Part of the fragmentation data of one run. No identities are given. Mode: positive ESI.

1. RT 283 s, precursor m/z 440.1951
Ion m/z,int
117.0344,4
145.0286,18
146.0318,3
147.0450,3
177.0546,100
178.0576,16
183.1115,2
248.1323,2
265.1534,6
319.1878,4
323.0892,2
422.1635,2
423.1650,4

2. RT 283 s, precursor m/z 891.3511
Ion m/z,int
167.0685,10
177.0531,100
178.0584,14
181.0516,30
207.0652,10
291.1329,80
292.1351,23
381.1286,19
387.1482,16
401.1208,10
403.1394,9
413.1275,19
414.1228,12
439.1866,25
565.2034,13
579.1851,19
629.2171,10
873.3292,9

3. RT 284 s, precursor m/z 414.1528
Ion m/z,int
102.0938,6
105.0682,4
117.0355,10
118.0372,7
145.0279,69
146.0312,7
149.0573,12
150.0625,7
151.1089,4
176.0740,7
177.0533,100
178.0637,7
179.0671,5
205.0744,4
211.1447,5
212.1164,4
220.0965,15
225.0999,7

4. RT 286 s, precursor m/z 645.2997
Ion m/z,int
147.0440,35
177.0528,86
178.0562,17
181.0487,32
191.0681,44
204.1001,28
234.1110,58
275.1770,19
305.1826,29
322.2096,54
356.2119,17
395.2901,20
450.2391,19
468.2455,62
469.2480,21
480.2489,25
498.2590,100
499.2610,30

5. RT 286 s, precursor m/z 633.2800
Ion m/z,int
107.0849,9
116.0729,10
120.0838,5
162.0536,7
167.1137,6
177.0530,22
181.0480,5
191.1100,10
230.1028,5
263.1425,5
264.1205,18
311.1693,6
323.0883,6
351.0867,8
369.1316,100
370.1363,28
377.2058,7
457.2386,9

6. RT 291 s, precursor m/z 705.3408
Ion m/z,int
116.0717,15
120.0817,14
126.0172,11
159.0899,9
162.0557,39
177.0522,20
183.0690,9
187.1432,9
190.0512,37
200.1396,20
208.0601,100
209.0656,17
228.1353,9
265.1353,8
299.1395,12
355.2241,8
462.2783,10
480.2790,17

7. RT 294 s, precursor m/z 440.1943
Ion m/z,int
117.0325,4
120.0773,2
133.1000,2
137.0649,2
145.0285,17
147.1157,2
149.0566,3
165.0924,3
177.0548,100
178.0552,7
265.1520,8
325.1098,11
351.0871,8
352.0887,2

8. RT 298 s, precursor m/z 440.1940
Ion m/z,int
117.0338,2
145.0280,25
146.0309,3
149.0642,3
177.0552,100
178.0599,9
265.1561,6
307.0998,4
325.1081,15
326.1100,5
351.0863,5

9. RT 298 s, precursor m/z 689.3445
Ion m/z,int
126.0226,18
130.0674,22
146.0606,50
159.0921,14
174.0562,40
177.0542,25
192.0658,100
193.0701,20
208.0608,18
287.1615,16
314.1426,12
319.2441,14
337.2528,25
462.2674,15
464.2882,18
480.2855,18
516.2338,14
687.3557,11

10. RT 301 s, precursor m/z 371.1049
Ion m/z,int
105.0682,4
110.0546,3
130.0905,3
139.0370,5
143.0863,3
144.1041,3
149.1323,5
160.0828,4
168.0757,4
175.0325,4
182.0584,13
194.0588,6
209.1166,3
227.9865,3
228.0470,100
229.0470,12
230.0449,4
290.9251,3

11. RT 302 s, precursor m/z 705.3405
Ion m/z,int
106.0636,8
126.0206,14
160.0407,13
162.0524,11
177.0527,13
187.1475,5
190.0476,8
208.0595,26
227.1323,7
263.1380,6
319.2377,10
333.0823,12
337.2532,42
338.2527,10
354.1698,5
462.2645,100
463.2735,25
464.2730,9

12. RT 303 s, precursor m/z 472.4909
Ion m/z,int
106.0648,18
114.0365,19
128.0547,9
130.0513,23
135.1178,12
148.0607,17
160.0423,100
174.0550,13
175.0863,12
191.0815,16
215.0822,9
249.1818,9
259.0743,9
277.2145,10
293.2083,9
299.2007,9
324.1403,11
333.0927,18

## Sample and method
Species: Mus musculus
MS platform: maXis
Preparation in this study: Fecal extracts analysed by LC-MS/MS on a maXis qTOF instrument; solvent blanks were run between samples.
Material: feces
Method: maXis qTOF, LC-MS/MS
Time: week 1
Treatment: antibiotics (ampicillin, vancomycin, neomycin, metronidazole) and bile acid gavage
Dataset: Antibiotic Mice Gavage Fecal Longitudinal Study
